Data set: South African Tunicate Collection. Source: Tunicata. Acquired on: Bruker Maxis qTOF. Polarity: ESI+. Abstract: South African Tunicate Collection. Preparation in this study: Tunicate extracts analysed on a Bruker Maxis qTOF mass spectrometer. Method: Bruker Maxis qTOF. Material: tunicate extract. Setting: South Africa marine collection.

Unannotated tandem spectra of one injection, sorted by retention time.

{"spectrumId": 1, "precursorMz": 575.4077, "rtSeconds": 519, "m_z": [575.412, 311.255, 184.075, 573.354, 536.360, 294.285, 133.083, 312.260, 297.243, 305.267], "RelativeIntensity": [100.00, 31.84, 19.42, 15.34, 10.23, 8.98, 7.73, 7.20, 6.89, 6.89]}

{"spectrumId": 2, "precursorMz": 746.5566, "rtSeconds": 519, "m_z": [746.561, 184.073, 186.077, 729.534, 185.075, 462.285, 143.089, 249.074, 458.329, 743.433], "RelativeIntensity": [100.00, 97.12, 18.51, 18.03, 16.59, 16.10, 15.62, 15.38, 14.43, 14.18]}

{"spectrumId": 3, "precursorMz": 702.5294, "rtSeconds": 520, "m_z": [702.530, 184.074, 311.255, 353.208, 316.162, 407.218, 337.106, 390.256, 79.002, 685.504], "RelativeIntensity": [100.00, 93.60, 45.56, 30.96, 29.54, 29.54, 29.17, 27.05, 25.98, 25.27]}

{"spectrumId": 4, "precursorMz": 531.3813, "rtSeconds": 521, "m_z": [531.386, 311.258, 302.211, 204.162, 203.184, 195.141, 108.091, 302.238, 137.105, 209.190], "RelativeIntensity": [100.00, 50.88, 10.96, 8.44, 7.79, 7.46, 7.13, 7.02, 6.80, 6.80]}

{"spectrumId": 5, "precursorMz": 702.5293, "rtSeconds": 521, "m_z": [702.538, 388.244, 184.074, 311.259, 389.251, 417.252, 700.407, 685.496, 440.328, 393.232], "RelativeIntensity": [100.00, 44.26, 40.50, 26.29, 24.43, 17.32, 16.70, 15.03, 14.61, 14.40]}

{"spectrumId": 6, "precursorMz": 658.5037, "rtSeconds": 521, "m_z": [658.509, 184.073, 311.258, 389.245, 388.243, 378.226, 641.476, 302.210, 383.707, 213.094], "RelativeIntensity": [100.00, 74.07, 50.73, 32.93, 30.32, 26.54, 23.03, 21.00, 20.12, 18.66]}

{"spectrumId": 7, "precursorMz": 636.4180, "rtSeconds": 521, "m_z": [184.074, 636.417, 388.239, 606.408, 633.422, 634.424, 185.077, 311.258, 459.280, 607.403], "RelativeIntensity": [100.00, 35.74, 16.32, 13.93, 13.35, 11.99, 11.53, 11.30, 9.70, 8.56]}

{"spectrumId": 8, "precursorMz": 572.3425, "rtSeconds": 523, "m_z": [184.076, 572.350, 570.456, 553.431, 554.440, 311.257, 125.002, 371.225, 303.221, 536.370], "RelativeIntensity": [100.00, 74.80, 52.69, 30.35, 28.47, 22.83, 22.58, 20.00, 14.82, 14.82]}

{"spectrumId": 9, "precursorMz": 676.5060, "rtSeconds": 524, "m_z": [388.247, 184.074, 389.250, 311.258, 168.077, 371.267, 399.210, 497.396, 676.501, 390.250], "RelativeIntensity": [100.00, 53.12, 17.41, 15.55, 9.89, 9.17, 7.82, 7.82, 7.21, 7.10]}

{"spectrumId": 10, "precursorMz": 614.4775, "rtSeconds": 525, "m_z": [614.481, 597.457, 337.105, 184.073, 611.414, 302.205, 333.169, 415.258, 333.270, 598.472], "RelativeIntensity": [100.00, 41.94, 28.12, 23.08, 22.28, 20.81, 20.48, 16.59, 14.15, 12.68]}

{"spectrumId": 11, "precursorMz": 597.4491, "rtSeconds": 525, "m_z": [184.074, 597.452, 311.255, 415.260, 185.076, 177.117, 321.240, 168.080, 594.413, 271.264], "RelativeIntensity": [100.00, 21.55, 20.46, 20.09, 14.89, 11.74, 10.41, 9.44, 9.44, 9.08]}

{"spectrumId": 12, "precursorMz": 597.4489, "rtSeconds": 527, "m_z": [311.257, 184.074, 312.259, 594.372, 594.421, 510.412, 301.140, 313.257, 373.243, 107.074], "RelativeIntensity": [100.00, 22.13, 12.61, 7.56, 7.02, 5.15, 5.05, 4.46, 4.37, 4.02]}

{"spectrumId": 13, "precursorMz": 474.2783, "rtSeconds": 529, "m_z": [474.283, 237.218, 302.132, 184.070, 238.140, 174.125, 175.109, 185.077, 286.132, 145.097], "RelativeIntensity": [100.00, 25.81, 20.29, 15.49, 15.49, 10.80, 9.48, 9.36, 8.28, 7.68]}

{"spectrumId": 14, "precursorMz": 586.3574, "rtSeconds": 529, "m_z": [184.075, 311.257, 586.365, 312.260, 125.001, 329.248, 301.149, 303.186, 583.889, 320.146], "RelativeIntensity": [100.00, 64.89, 54.20, 11.18, 10.38, 9.70, 9.48, 9.48, 9.03, 8.92]}

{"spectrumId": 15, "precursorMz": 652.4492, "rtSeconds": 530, "m_z": [184.074, 620.428, 650.445, 652.445, 649.453, 311.254, 337.100, 621.430, 333.178, 365.138], "RelativeIntensity": [100.00, 29.79, 23.33, 19.69, 17.35, 16.88, 14.42, 12.78, 9.61, 9.61]}

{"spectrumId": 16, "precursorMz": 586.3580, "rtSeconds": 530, "m_z": [184.074, 586.362, 311.255, 297.244, 584.380, 124.997, 185.078, 301.142, 347.259, 583.389], "RelativeIntensity": [100.00, 30.88, 13.09, 6.34, 5.42, 5.38, 4.88, 3.63, 3.50, 3.38]}

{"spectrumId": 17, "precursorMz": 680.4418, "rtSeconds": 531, "m_z": [184.072, 680.448, 678.450, 162.133, 185.070, 393.236, 137.033, 678.382, 677.428, 184.106], "RelativeIntensity": [100.00, 21.81, 21.14, 10.77, 10.11, 9.44, 8.51, 8.25, 6.52, 6.38]}

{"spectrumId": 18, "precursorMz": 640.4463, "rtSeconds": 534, "m_z": [184.074, 638.435, 608.424, 609.430, 333.165, 355.283, 337.097, 356.268, 409.260, 531.990], "RelativeIntensity": [100.00, 34.01, 26.12, 22.18, 15.10, 14.28, 10.61, 9.66, 8.71, 8.16]}

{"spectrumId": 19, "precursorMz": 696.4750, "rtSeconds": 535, "m_z": [184.075, 696.478, 646.444, 355.277, 421.182, 661.435, 185.077, 464.354, 693.482, 288.164], "RelativeIntensity": [100.00, 34.77, 21.23, 10.81, 10.55, 10.03, 9.89, 9.50, 9.11, 8.86]}

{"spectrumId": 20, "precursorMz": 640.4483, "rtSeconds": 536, "m_z": [184.074, 608.429, 609.431, 186.078, 638.439, 185.078, 311.259, 611.435, 610.444, 337.102], "RelativeIntensity": [100.00, 41.72, 19.76, 11.37, 11.22, 9.96, 9.57, 8.78, 7.53, 5.26]}

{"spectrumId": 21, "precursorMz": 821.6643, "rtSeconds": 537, "m_z": [184.075, 821.675, 185.078, 124.999, 438.282, 819.537, 579.230, 538.349, 168.077, 817.626], "RelativeIntensity": [100.00, 15.70, 9.03, 5.57, 5.29, 4.84, 4.75, 4.20, 3.83, 3.65]}

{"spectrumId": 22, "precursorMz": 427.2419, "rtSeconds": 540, "m_z": [427.244, 315.116, 189.018, 113.134, 185.075, 193.126, 273.207, 393.229, 407.205, 247.248], "RelativeIntensity": [100.00, 10.89, 4.33, 4.25, 4.25, 4.18, 4.18, 4.18, 4.18, 4.11]}

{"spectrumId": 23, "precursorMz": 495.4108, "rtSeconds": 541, "m_z": [259.203, 493.278, 260.204, 237.218, 277.213, 261.222, 185.082, 238.226, 141.126, 184.076], "RelativeIntensity": [100.00, 17.85, 17.81, 12.37, 7.84, 4.30, 3.84, 3.69, 3.54, 2.89]}

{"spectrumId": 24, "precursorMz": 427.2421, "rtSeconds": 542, "m_z": [427.246, 315.123, 189.015, 259.210, 185.130, 220.137, 85.035, 421.218, 161.134, 107.092], "RelativeIntensity": [100.00, 14.59, 13.42, 11.40, 7.56, 7.03, 6.71, 6.39, 6.28, 6.07]}

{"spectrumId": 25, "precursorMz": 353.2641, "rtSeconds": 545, "m_z": [338.342, 353.266, 331.305, 339.346, 321.312, 313.290, 332.301, 351.328, 351.175, 107.051], "RelativeIntensity": [100.00, 35.82, 23.30, 15.10, 12.76, 11.59, 10.94, 10.81, 9.77, 9.25]}

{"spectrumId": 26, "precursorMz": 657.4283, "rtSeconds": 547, "m_z": [267.124, 323.185, 545.314, 489.248, 433.182, 163.112, 324.190, 546.316, 490.249, 527.302], "RelativeIntensity": [100.00, 100.00, 77.78, 43.36, 33.03, 28.69, 28.08, 26.83, 26.22, 25.95]}

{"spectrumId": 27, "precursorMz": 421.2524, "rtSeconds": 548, "m_z": [421.256, 153.059, 171.134, 237.222, 184.070, 342.312, 419.271, 387.327, 418.309, 109.102], "RelativeIntensity": [100.00, 15.82, 12.23, 10.97, 7.48, 7.28, 6.99, 6.89, 6.31, 6.12]}

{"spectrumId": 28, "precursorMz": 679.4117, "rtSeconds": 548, "m_z": [679.417, 677.484, 184.072, 168.075, 546.316, 378.339, 445.275, 421.261, 604.370, 439.865], "RelativeIntensity": [100.00, 25.73, 24.49, 11.34, 6.21, 5.85, 5.76, 5.58, 5.49, 5.31]}

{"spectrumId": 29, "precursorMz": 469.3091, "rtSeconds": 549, "m_z": [469.312, 237.221, 259.205, 231.172, 350.251, 251.234, 235.201, 260.200, 467.314, 282.144], "RelativeIntensity": [100.00, 62.65, 17.42, 16.02, 11.48, 8.46, 7.65, 5.44, 5.44, 5.34]}

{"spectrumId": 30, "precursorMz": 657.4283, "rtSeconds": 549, "m_z": [323.185, 267.123, 489.246, 545.310, 527.296, 546.315, 415.175, 324.192, 433.178, 471.236], "RelativeIntensity": [100.00, 66.36, 59.42, 47.27, 35.28, 26.78, 26.51, 21.02, 20.47, 20.02]}

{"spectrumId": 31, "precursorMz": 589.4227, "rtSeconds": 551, "m_z": [589.426, 338.111, 337.272, 353.260, 204.146, 108.086, 175.127, 428.371, 184.073, 337.311], "RelativeIntensity": [100.00, 18.53, 16.46, 13.46, 12.55, 10.93, 10.70, 10.01, 9.89, 9.67]}

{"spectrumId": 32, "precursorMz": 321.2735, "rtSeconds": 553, "m_z": [319.265, 319.302, 319.215, 263.233, 168.147, 163.116, 292.722, 262.228, 133.107, 112.077], "RelativeIntensity": [100.00, 38.11, 35.86, 29.59, 28.25, 26.90, 26.90, 24.22, 21.97, 21.52]}

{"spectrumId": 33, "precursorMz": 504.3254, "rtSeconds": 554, "m_z": [251.237, 252.238, 501.378, 504.332, 502.382, 179.072, 197.082, 151.076, 239.088, 253.144], "RelativeIntensity": [100.00, 50.73, 44.75, 36.13, 22.58, 16.42, 16.33, 14.45, 11.33, 8.87]}

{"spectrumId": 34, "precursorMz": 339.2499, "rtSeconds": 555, "m_z": [337.106, 337.199, 153.055, 337.275, 293.169, 301.137, 171.065, 297.215, 252.236, 139.120], "RelativeIntensity": [100.00, 25.71, 22.99, 16.66, 15.66, 13.07, 12.07, 11.64, 10.20, 9.48]}

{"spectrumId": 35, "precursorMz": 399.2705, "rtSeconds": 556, "m_z": [153.055, 227.130, 171.065, 154.060, 135.048, 283.194, 125.059, 172.065, 155.069, 397.229], "RelativeIntensity": [100.00, 46.83, 40.31, 14.71, 10.44, 10.18, 8.27, 8.27, 7.23, 6.70]}

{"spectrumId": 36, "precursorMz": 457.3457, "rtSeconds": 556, "m_z": [457.351, 251.237, 223.206, 203.086, 209.191, 171.065, 111.045, 238.232, 196.135, 209.102], "RelativeIntensity": [100.00, 7.77, 5.63, 5.44, 4.92, 4.60, 4.08, 4.02, 3.76, 3.69]}

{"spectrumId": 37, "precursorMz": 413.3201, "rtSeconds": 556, "m_z": [413.324, 227.127, 153.055, 171.066, 125.060, 284.189, 184.074, 183.061, 404.275, 103.073], "RelativeIntensity": [100.00, 26.76, 24.94, 22.16, 13.56, 12.71, 8.96, 8.84, 8.23, 8.11]}

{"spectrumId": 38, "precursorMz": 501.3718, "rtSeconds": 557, "m_z": [251.239, 252.242, 501.376, 249.223, 253.245, 107.087, 273.220, 208.137], "RelativeIntensity": [100.00, 29.86, 12.37, 4.36, 3.58, 2.53, 2.30, 2.20]}

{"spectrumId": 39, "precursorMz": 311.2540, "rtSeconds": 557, "m_z": [251.237, 311.257, 273.220, 252.243, 127.039, 237.113, 183.105, 309.134, 209.122, 99.042], "RelativeIntensity": [100.00, 47.66, 39.45, 31.74, 19.98, 13.27, 12.82, 9.12, 8.75, 6.86]}

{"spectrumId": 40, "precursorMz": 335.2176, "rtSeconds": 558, "m_z": [335.220, 333.169, 251.233, 319.299, 223.093, 168.029, 333.275, 196.165, 165.130, 305.243], "RelativeIntensity": [100.00, 17.41, 6.31, 4.94, 4.73, 4.42, 3.84, 3.74, 3.37, 3.05]}

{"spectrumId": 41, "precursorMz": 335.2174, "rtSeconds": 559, "m_z": [335.220, 333.170, 274.228, 168.031, 223.090, 333.277, 293.171, 224.137, 224.093, 333.246], "RelativeIntensity": [100.00, 9.03, 4.85, 3.90, 3.82, 3.74, 3.62, 3.42, 3.10, 2.90]}

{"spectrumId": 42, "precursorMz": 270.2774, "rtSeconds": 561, "m_z": [270.278, 268.237, 159.122, 189.166, 209.192, 210.184, 135.118, 128.068, 255.207, 251.233], "RelativeIntensity": [100.00, 32.08, 13.00, 12.04, 10.79, 8.99, 8.85, 8.44, 8.44, 8.30]}

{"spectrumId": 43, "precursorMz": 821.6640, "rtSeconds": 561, "m_z": [184.074, 821.672, 421.251, 504.321, 185.074, 818.621, 521.304, 340.188, 422.263, 282.285], "RelativeIntensity": [100.00, 22.81, 9.55, 8.97, 8.45, 6.20, 5.83, 4.96, 4.74, 4.67]}

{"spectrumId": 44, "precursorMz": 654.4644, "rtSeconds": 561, "m_z": [184.074, 622.445, 652.490, 623.444, 654.456, 652.444, 624.442, 124.997, 337.103, 503.317], "RelativeIntensity": [100.00, 53.81, 13.51, 11.52, 10.26, 8.39, 8.14, 8.01, 7.89, 7.76]}

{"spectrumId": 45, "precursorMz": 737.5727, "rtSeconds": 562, "m_z": [184.074, 737.582, 735.522, 427.242, 421.259, 124.998, 423.276, 429.257, 687.494, 422.270], "RelativeIntensity": [100.00, 33.62, 28.54, 27.05, 21.72, 20.21, 14.61, 10.52, 10.52, 10.11]}

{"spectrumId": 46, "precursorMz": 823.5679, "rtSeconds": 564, "m_z": [184.074, 823.573, 821.675, 185.075, 820.595, 504.326, 820.638, 505.344, 507.291, 427.251], "RelativeIntensity": [100.00, 66.60, 31.67, 11.50, 8.01, 6.90, 6.30, 6.01, 5.34, 5.27]}

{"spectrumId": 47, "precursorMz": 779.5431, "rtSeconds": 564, "m_z": [779.548, 184.075, 777.572, 775.612, 465.312, 467.313, 185.082, 776.582, 749.372, 347.765], "RelativeIntensity": [100.00, 72.66, 16.03, 12.42, 9.44, 9.07, 8.07, 7.95, 7.58, 7.45]}

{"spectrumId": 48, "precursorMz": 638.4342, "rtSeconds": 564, "m_z": [325.271, 184.074, 638.435, 335.216, 608.429, 326.274, 636.421, 447.289, 337.110, 168.076], "RelativeIntensity": [100.00, 72.12, 26.66, 20.64, 20.12, 13.94, 8.80, 8.01, 7.58, 7.49]}

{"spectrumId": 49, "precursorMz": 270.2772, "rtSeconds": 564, "m_z": [270.279, 268.234, 268.262, 209.191, 189.096, 250.272, 233.230, 215.183, 233.183, 133.098], "RelativeIntensity": [100.00, 15.00, 8.12, 7.87, 7.75, 7.50, 6.87, 6.62, 5.87, 5.75]}

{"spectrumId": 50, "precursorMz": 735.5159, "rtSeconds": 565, "m_z": [735.520, 184.074, 421.258, 423.269, 337.109, 418.289, 338.115, 336.349, 733.445, 335.226], "RelativeIntensity": [100.00, 56.35, 11.36, 9.77, 8.47, 7.55, 7.17, 6.79, 6.79, 5.72]}

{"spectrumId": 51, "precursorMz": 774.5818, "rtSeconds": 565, "m_z": [184.074, 774.585, 418.293, 589.546, 504.328, 772.628, 289.216, 592.446, 419.287, 535.501], "RelativeIntensity": [100.00, 19.48, 13.54, 12.49, 9.69, 9.10, 8.75, 8.75, 8.17, 7.93]}

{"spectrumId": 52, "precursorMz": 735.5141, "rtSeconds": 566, "m_z": [184.074, 337.111, 419.291, 421.257, 418.295, 731.566, 185.077, 334.168, 525.857, 272.161], "RelativeIntensity": [100.00, 14.50, 11.27, 10.30, 10.19, 9.35, 8.63, 7.91, 7.79, 7.55]}

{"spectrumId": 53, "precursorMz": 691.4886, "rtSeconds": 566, "m_z": [691.497, 184.075, 689.431, 418.303, 260.172, 260.128, 662.449, 338.105, 688.508, 629.395], "RelativeIntensity": [100.00, 51.61, 16.85, 13.96, 11.79, 9.14, 8.54, 8.30, 7.94, 7.82]}

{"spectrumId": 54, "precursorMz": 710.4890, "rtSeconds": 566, "m_z": [184.073, 646.444, 710.491, 708.468, 707.478, 430.298, 235.160, 129.052, 204.159, 708.396], "RelativeIntensity": [100.00, 28.00, 25.51, 13.32, 13.21, 7.90, 7.34, 7.11, 6.77, 5.98]}

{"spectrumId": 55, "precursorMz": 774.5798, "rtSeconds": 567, "m_z": [184.074, 774.590, 591.578, 133.085, 418.297, 757.569, 168.081, 193.158, 186.075, 504.332], "RelativeIntensity": [100.00, 70.80, 32.98, 22.75, 19.18, 18.99, 18.82, 18.10, 15.42, 15.23]}

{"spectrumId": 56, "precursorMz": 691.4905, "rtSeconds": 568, "m_z": [691.497, 184.071, 125.001, 689.429, 168.082, 688.379, 418.295, 663.472, 376.312, 262.203], "RelativeIntensity": [100.00, 15.88, 8.42, 6.45, 5.55, 4.82, 3.93, 3.93, 3.81, 3.59]}

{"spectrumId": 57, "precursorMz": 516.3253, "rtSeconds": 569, "m_z": [516.329, 248.129, 213.076, 404.200, 167.074, 266.137, 195.069, 202.120, 121.063, 193.051], "RelativeIntensity": [100.00, 23.43, 22.03, 13.05, 12.83, 12.30, 11.02, 11.02, 9.09, 8.77]}

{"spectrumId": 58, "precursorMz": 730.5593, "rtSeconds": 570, "m_z": [730.568, 184.075, 185.075, 713.554, 168.077, 133.084, 428.187, 418.298, 416.278, 503.303], "RelativeIntensity": [100.00, 58.84, 21.84, 21.15, 20.00, 17.02, 16.32, 15.86, 15.41, 15.41]}

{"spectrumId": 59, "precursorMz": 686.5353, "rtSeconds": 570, "m_z": [686.542, 133.080, 184.074, 629.421, 397.250, 361.287, 399.226, 669.527, 430.286, 594.904], "RelativeIntensity": [100.00, 50.54, 38.33, 26.83, 24.39, 23.34, 23.34, 23.34, 23.00, 21.95]}

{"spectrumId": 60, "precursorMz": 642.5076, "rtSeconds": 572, "m_z": [642.514, 625.485, 184.074, 626.489, 122.010, 189.091, 310.178, 133.084, 177.113, 333.160], "RelativeIntensity": [100.00, 63.09, 47.17, 28.03, 24.79, 23.45, 23.45, 23.18, 22.91, 18.05]}
